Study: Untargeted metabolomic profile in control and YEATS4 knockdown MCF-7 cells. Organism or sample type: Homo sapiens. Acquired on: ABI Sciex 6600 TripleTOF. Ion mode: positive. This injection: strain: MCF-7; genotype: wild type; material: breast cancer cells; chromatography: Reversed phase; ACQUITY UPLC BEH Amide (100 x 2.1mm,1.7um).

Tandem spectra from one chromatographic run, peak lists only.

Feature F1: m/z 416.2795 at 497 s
46.064 67
70.069 67
71.089 33
76.051 33
85.108 67
101.062 33
109.933 33
111.045 100
129.109 67
147.120 33
155.832 33
158.200 33
162.022 33
416.278 67

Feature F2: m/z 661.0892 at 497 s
70.068 67
77.959 33
84.049 33
86.101 33
93.084 33
94.981 33
102.056 33
120.089 33
129.104 33
147.081 33
195.949 33
231.138 33
247.062 33
659.369 100

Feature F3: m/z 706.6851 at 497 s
84.092 50
85.050 100
86.096 50
106.053 100
114.058 100
129.107 100
130.098 50
132.954 50
183.167 50
221.784 100
389.229 100
486.280 100
655.779 100
655.981 100

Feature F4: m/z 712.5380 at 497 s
60.045 100
84.047 50
85.918 50
86.099 50
106.054 100
129.104 50
130.059 50
133.983 50
170.042 50
184.077 100
204.090 50
213.085 50
525.310 100
650.955 100

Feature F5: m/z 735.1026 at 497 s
60.986 50
95.903 50
101.048 50
102.060 50
106.053 100
107.057 50
231.749 50
272.854 50
282.056 50
283.141 50
306.140 50
320.191 50
342.141 50
346.808 50

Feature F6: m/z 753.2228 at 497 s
84.044 50
317.804 50
325.190 50
345.224 50
356.838 50
377.198 50
438.879 50
474.969 50
520.242 50
560.317 50
581.085 50
583.520 50
613.237 50
753.228 100

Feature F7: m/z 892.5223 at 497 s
59.068 25
85.090 25
187.077 25
211.114 25
306.160 25
342.316 25
504.304 25
529.522 25
578.229 25
636.705 25
650.270 25
753.425 50
753.622 75
892.535 100

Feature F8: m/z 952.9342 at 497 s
163.045 33
184.091 33
201.965 33
258.030 33
308.091 33
332.091 33
434.875 33
497.149 33
553.164 33
575.128 33
693.523 33
892.329 67
892.518 100
892.757 67

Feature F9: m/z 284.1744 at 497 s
41.009 14
70.068 43
83.062 14
84.084 29
86.099 79
95.088 29
98.062 29
108.018 14
110.073 90
136.069 43
208.101 29
211.077 29
224.966 100
225.135 29

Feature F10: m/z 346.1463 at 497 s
57.068 7
86.096 7
98.987 100
112.099 7
123.076 7
139.040 11
175.001 11
181.058 11
199.066 7
214.087 7

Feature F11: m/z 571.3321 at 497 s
60.047 40
84.087 60
102.056 60
104.058 60
129.104 100
175.126 20
253.105 40
259.219 40
275.218 40
394.113 40
427.335 40
516.406 40
530.000 100
571.332 80

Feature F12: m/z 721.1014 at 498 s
86.099 100
106.053 100
183.165 50
184.073 50
195.212 50
198.844 50
206.135 50
221.236 50
227.766 50
230.120 50
231.185 50
247.965 50
529.784 100
655.786 100
